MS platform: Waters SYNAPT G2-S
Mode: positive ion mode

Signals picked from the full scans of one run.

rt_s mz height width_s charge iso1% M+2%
106 321.059 4.8e3 14 - - -
107 139.050 1.0e5 9 1 6 1
107 150.077 7.2e3 10 1 16 -
107 310.162 3.8e3 11 - - -
108 177.102 7.9e4 20 1 9 -
108 311.073 8.7e3 9 1 14 -
108 151.061 6.7e3 14 1 9 -
108 327.047 5.8e3 9 1 15 -
109 268.103 2.0e4 5 1 13 -
109 150.055 1.5e4 4 - - -
109 136.061 1.4e4 17 1 4 -
109 116.107 5.1e3 13 1 7 -
110 131.049 2.9e3 6 1 16 -
111 184.063 1.3e4 12 1 8 5
112 149.107 8.2e4 9 1 10 -
115 227.125 3.0e3 12 - - -
116 114.066 1.2e5 12 1 5 -
117 142.086 5.7e3 14 1 10 -
117 104.107 4.0e3 11 1 8 -
118 222.019 8.6e3 12 1 7 15
120 130.122 1.7e4 7 1 8 -
120 112.112 4.7e3 7 1 11 -
126 297.144 3.2e3 16 1 18 -
127 112.050 1.1e4 9 1 6 -
127 258.108 6.5e3 9 1 16 -
129 166.072 1.1e5 11 1 6 1
129 149.046 6.6e3 11 1 10 -
129 149.107 4.8e3 8 1 11 -
129 270.169 4.4e3 15 1 19 -
129 137.046 4.2e3 14 1 9 -
129 252.159 4.1e3 14 1 26 -
131 177.102 1.1e4 7 1 13 -
131 685.201 3.3e3 59 - - -
133 252.120 3.0e3 27 1 22 -
134 146.117 3.5e3 8 - - -
135 174.148 8.7e3 12 1 9 -
135 179.081 5.1e3 9 - - -
135 170.092 4.0e3 10 1 10 -
136 684.201 5.2e3 61 - - -
136 758.219 4.3e3 62 1 72 -
136 226.082 3.3e3 14 - - -
137 227.102 4.4e3 9 1 15 -
137 248.063 3.3e3 13 - - -
137 264.037 3.2e3 12 1 11 -
140 259.078 7.9e3 14 - - -
142 126.066 5.9e3 18 1 8 -
144 180.087 3.6e3 19 - - -
144 271.093 3.0e3 16 - - -
145 200.128 1.2e4 6 1 11 -
145 139.050 3.7e3 14 1 8 -
145 266.136 2.9e3 15 1 22 -
146 130.122 9.9e3 7 1 10 -
146 131.049 5.4e3 11 1 17 -
146 112.112 5.1e3 7 1 10 -
146 103.054 4.4e3 10 1 9 -
147 165.102 3.5e4 12 1 9 -
147 410.180 5.3e3 6 1 26 -
147 255.073 3.1e3 9 1 19 -
147 228.063 3.1e3 7 1 16 -
148 275.109 1.8e4 14 1 10 3
148 291.083 3.9e3 13 1 12 -
149 297.057 1.1e4 7 1 12 -
149 313.031 7.4e3 7 - - -
149 336.070 6.4e3 7 1 15 9
149 118.065 6.0e3 13 - - -
149 282.133 3.0e3 7 - - -
149 320.096 2.9e3 7 - - -
150 310.161 3.1e3 11 1 20 -
151 112.050 1.5e4 10 1 6 -
151 166.072 1.2e4 14 1 8 -
152 190.050 1.2e4 23 1 11 -
152 144.044 4.4e3 23 1 13 -
156 317.095 5.7e3 12 1 8 -
156 475.137 3.7e3 12 1 20 -
156 633.180 3.4e3 12 1 19 -
156 176.077 3.0e3 12 - - -
157 159.051 6.8e3 12 - - -
157 334.121 4.0e3 12 - - -
163 374.253 3.7e3 18 1 24 -
168 170.081 6.4e3 11 - - -
168 179.118 4.2e3 8 1 14 -
169 150.091 1.9e4 9 1 10 -
169 238.105 3.2e3 7 1 12 -
171 252.159 3.3e3 7 - - -
172 377.144 1.1e4 10 1 20 4
172 270.169 3.6e3 7 1 21 -
174 126.066 5.8e3 8 1 8 -
178 138.055 7.3e4 11 1 7 1
178 160.133 2.2e4 12 1 8 -
178 170.092 6.4e3 12 1 11 -
178 180.102 3.2e3 5 1 16 -
180 130.065 2.3e4 6 1 9 -
180 366.154 9.9e3 8 1 18 -
180 233.092 5.7e3 5 1 15 -
180 226.143 2.9e3 6 - - -
181 316.211 5.1e3 23 1 18 -
181 150.077 4.4e3 8 1 7 -
181 307.121 3.3e3 6 - - -
182 165.102 1.3e4 6 1 11 -
182 124.076 5.1e3 8 1 8 -
